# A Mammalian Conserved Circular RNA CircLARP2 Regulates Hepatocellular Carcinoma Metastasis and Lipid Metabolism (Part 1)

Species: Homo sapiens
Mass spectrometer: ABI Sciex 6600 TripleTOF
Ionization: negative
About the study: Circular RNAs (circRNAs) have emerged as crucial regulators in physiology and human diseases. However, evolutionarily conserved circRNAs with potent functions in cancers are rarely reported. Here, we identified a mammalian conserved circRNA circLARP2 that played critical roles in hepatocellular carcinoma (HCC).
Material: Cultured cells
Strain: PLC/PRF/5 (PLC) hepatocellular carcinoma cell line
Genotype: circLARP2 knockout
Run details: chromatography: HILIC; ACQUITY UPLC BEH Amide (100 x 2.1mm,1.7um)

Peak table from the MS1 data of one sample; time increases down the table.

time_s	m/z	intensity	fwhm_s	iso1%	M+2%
24	182.0114	3.2e3	3	-	-
24	183.1369	2.5e3	11	-	-
24	279.1266	2.5e3	5	-	-
24	323.1138	2.2e3	3	-	-
24	338.1403	1.7e3	3	-	-
25	273.0449	7.6e3	3	-	-
25	186.4690	5.3e3	6	-	-
25	424.1754	4.6e3	3	-	-
25	481.2986	4.2e3	4	34	-
25	180.0300	3.6e3	3	-	-
25	486.2792	3.3e3	4	-	-
25	143.1054	3.0e3	5	-	-
25	470.2844	2.5e3	3	-	-
25	251.1443	2.1e3	6	-	-
25	447.0849	1.9e3	5	-	-
25	228.0007	1.8e3	3	-	-
25	263.1248	1.7e3	3	-	-
25	687.3695	1.4e3	3	-	-
25	231.0694	1.2e3	6	-	-
25	227.0176	1.1e3	5	-	-
26	226.0185	6.1e3	3	-	-
26	213.9619	5.9e3	3	-	-
26	410.1576	5.7e3	4	20	-
26	432.2773	4.4e3	3	-	-
26	416.0416	3.9e3	4	-	-
26	437.2659	2.6e3	4	-	-
26	114.9336	2.4e3	3	-	-
26	673.3649	2.3e3	2	-	-
26	377.2358	1.8e3	7	-	-
26	250.1466	4.1e3	4	-	-
26	281.5608	3.9e3	3	-	-
26	513.3105	3.3e3	3	-	-
26	369.1269	2.3e3	3	-	-
27	580.3412	4.4e3	5	-	-
27	396.1497	3.5e3	4	-	-
27	699.4770	2.6e3	5	63	-
27	278.0204	1.8e3	5	-	-
28	283.1108	7.1e3	4	-	-
28	818.4955	5.1e3	4	-	-
28	68.7859	4.9e3	5	-	-
28	226.9781	4.3e3	3	-	-
28	695.3146	4.0e3	3	-	-
28	820.4867	2.0e3	4	-	-
28	671.2716	1.7e3	5	-	-
28	439.2803	1.6e3	3	-	-
28	570.2435	6.0e3	3	-	-
28	384.9347	3.3e3	3	-	-
28	585.2153	3.3e3	4	-	-
28	508.2800	2.4e3	5	-	-
28	238.0922	1.9e3	3	-	-
28	557.3324	1.2e3	5	-	-
29	266.1180	8.1e3	2	-	-
29	449.2940	5.9e3	5	-	-
29	112.6384	4.0e3	5	-	-
29	281.1286	3.8e3	5	-	-
29	655.4207	2.3e3	5	-	-
30	243.1807	7.4e3	2	-	-
30	188.9868	6.5e3	4	-	-
30	239.0593	4.8e3	5	-	-
30	198.0071	4.3e3	5	-	-
30	573.3343	2.6e3	5	-	-
30	217.0189	2.5e3	5	-	-
30	118.9043	2.4e3	4	-	-
30	116.9059	2.0e3	4	-	-
30	643.4127	1.8e3	5	-	-
30	497.2986	1.6e3	7	-	-
30	351.1305	1.6e3	5	-	-
30	207.1418	1.6e3	5	-	-
30	596.3312	1.5e3	5	-	-
30	123.9031	1.4e3	10	-	-
30	291.2002	8.2e3	3	-	-
30	543.2976	5.0e3	3	-	-
30	114.9369	3.3e3	4	-	-
30	519.2503	1.9e3	3	-	-
31	275.1691	8.1e3	3	-	-
31	687.5729	4.8e3	3	-	-
31	100.9320	4.4e3	5	-	-
31	99.9253	4.2e3	5	-	-
31	186.1125	2.6e3	4	-	-
31	355.1970	2.4e3	4	-	-
31	213.0565	2.3e3	5	-	-
31	135.9672	2.2e3	10	-	-
31	405.2638	1.7e3	5	-	-
31	337.0490	1.5e3	5	-	-
31	119.9475	1.0e3	5	-	-
32	213.1873	8.4e3	5	-	-
32	183.1408	7.6e3	6	-	-
32	96.9590	5.9e3	5	-	-
32	495.2747	5.5e3	4	-	-
32	124.9899	5.1e3	3	-	-
32	132.9965	4.1e3	3	-	-
32	199.0431	2.8e3	4	-	-
32	653.3089	2.6e3	5	-	-
32	666.0499	2.3e3	7	-	-
32	132.0462	2.0e3	7	-	-
32	369.0427	2.0e3	8	-	-
32	456.0349	8.0e3	4	-	-
32	144.0439	5.9e3	3	-	-
32	340.3261	3.3e3	4	-	-
32	377.2020	2.6e3	5	-	-
